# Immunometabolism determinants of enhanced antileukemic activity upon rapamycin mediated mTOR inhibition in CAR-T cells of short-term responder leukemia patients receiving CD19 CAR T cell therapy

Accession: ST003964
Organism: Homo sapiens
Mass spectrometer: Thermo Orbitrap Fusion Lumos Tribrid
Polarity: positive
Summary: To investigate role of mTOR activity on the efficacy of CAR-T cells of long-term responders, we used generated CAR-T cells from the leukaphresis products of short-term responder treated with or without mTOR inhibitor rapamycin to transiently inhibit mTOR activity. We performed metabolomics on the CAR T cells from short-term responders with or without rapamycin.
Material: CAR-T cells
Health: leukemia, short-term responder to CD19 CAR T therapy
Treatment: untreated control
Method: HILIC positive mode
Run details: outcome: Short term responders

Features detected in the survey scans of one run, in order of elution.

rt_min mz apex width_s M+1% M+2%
2.46 101.0710 1.2e5 5 - -
2.47 113.0597 1.5e5 46 - -
2.47 256.2636 1.4e5 53 - -
2.47 94.0652 1.3e5 9 - -
2.47 237.1122 1.3e5 15 - -
2.48 102.1310 5.1e5 12 - -
2.48 807.5633 1.7e5 20 - -
2.48 809.5828 1.3e5 25 - -
2.50 781.5470 1.2e5 17 - -
2.51 270.1449 1.3e5 50 - -
2.52 102.1311 6.2e5 14 - -
2.56 156.1383 2.7e5 42 - -
2.56 175.1522 1.3e5 20 - -
2.57 163.1230 5.7e5 23 - -
2.57 762.5981 1.8e5 7 - -
2.57 214.1418 1.7e5 13 - -
2.57 254.0242 1.5e5 19 - -
2.58 121.9661 1.2e6 6 - -
2.58 102.1316 3.6e5 12 - -
2.58 630.5533 1.8e5 22 - -
2.59 139.1230 8.1e5 16 - -
2.59 186.9934 1.7e5 25 - -
2.59 297.0826 1.5e5 35 - -
2.59 675.5430 1.4e5 74 - -
2.59 130.0651 1.4e5 7 - -
2.60 174.1489 1.3e6 16 - -
2.60 783.5652 2.5e5 27 - -
2.65 757.5483 1.8e5 19 - -
2.67 81.0447 7.3e5 7 - -
2.67 124.0757 2.3e5 58 - -
2.67 785.5824 1.5e5 25 - -
2.68 759.5642 9.7e5 28 - -
2.68 139.1230 7.5e5 16 - -
2.68 102.1236 2.2e5 4 - -
2.69 152.0706 7.2e5 14 - -
2.69 185.9587 4.0e5 14 - -
2.69 235.9131 3.3e5 11 - -
2.69 776.5578 1.7e5 23 - -
2.69 810.5625 1.2e5 7 - -
2.71 148.0968 6.4e5 76 - -
2.71 134.0600 1.9e5 14 - -
2.71 633.5806 1.5e5 18 55 -
2.71 380.2277 1.5e5 26 - -
2.71 655.5652 1.4e5 26 - -
2.72 298.0970 1.5e6 8 14 5
2.72 100.0757 7.9e5 18 - -
2.72 254.0180 3.1e5 218 - -
2.72 125.0597 1.4e5 38 - -
2.72 184.1081 1.2e5 30 - -
2.73 457.2125 1.4e5 24 - -
2.75 131.1624 2.6e5 99 - -
2.76 144.9753 3.0e5 4 - -
2.76 368.4250 2.7e5 10 - -
2.77 103.9553 1.5e6 37 - -
2.77 105.9535 7.2e5 15 - -
2.77 233.9150 3.3e5 18 - -
2.77 102.1227 1.9e5 2 - -
2.78 146.9871 2.1e5 51 - -
2.79 208.1543 1.1e6 13 9 -
2.80 100.0757 7.3e5 6 - -
2.80 121.9661 1.5e6 2 - -
2.80 97.0760 6.1e5 9 - -
2.80 752.5574 4.9e5 21 49 -
2.81 102.1309 5.4e5 15 - -
2.82 254.0241 1.3e5 8 - -
2.83 123.9643 8.0e5 11 - -
2.83 81.0447 6.6e5 5 - -
2.83 780.5775 2.5e5 36 - -
2.83 181.0334 1.8e5 12 - -
2.83 358.3680 1.5e5 12 - -
2.83 267.2068 1.2e5 64 - -
2.84 100.0757 6.6e5 4 - -
2.84 750.5417 3.5e5 22 - -
2.84 748.5268 1.8e5 17 - -
2.84 610.1841 1.3e5 22 - -
2.85 146.0601 1.3e5 49 - -
2.87 778.5717 2.2e5 21 - -
2.88 97.0760 7.0e5 10 - -
2.88 221.0922 2.1e5 53 - -
2.89 142.1227 1.4e5 11 - -
2.89 242.2844 1.3e5 69 - -
2.90 603.5348 5.5e5 17 39 -
2.91 103.9553 1.2e6 3 - -
2.91 814.6869 3.5e5 128 - -
2.91 140.0818 1.3e5 13 - -
2.92 724.5271 4.7e5 19 58 -
2.92 100.1121 1.3e5 83 - -
2.93 601.5190 1.5e5 10 - -
2.93 781.5822 1.3e5 23 - -
2.94 139.1229 7.1e5 4 - -
2.94 607.5572 2.5e5 30 - -
2.95 102.1310 5.5e5 10 - -
2.95 99.0553 3.8e5 111 - -
2.95 591.5348 2.1e5 12 46 -
2.95 271.0251 1.6e5 7 - -
2.95 330.3366 1.3e5 12 - -
2.95 570.4572 1.2e5 29 - -
2.95 138.0662 1.2e5 31 - -
2.96 813.6839 6.5e5 167 - -
2.96 749.5313 1.5e5 23 - -
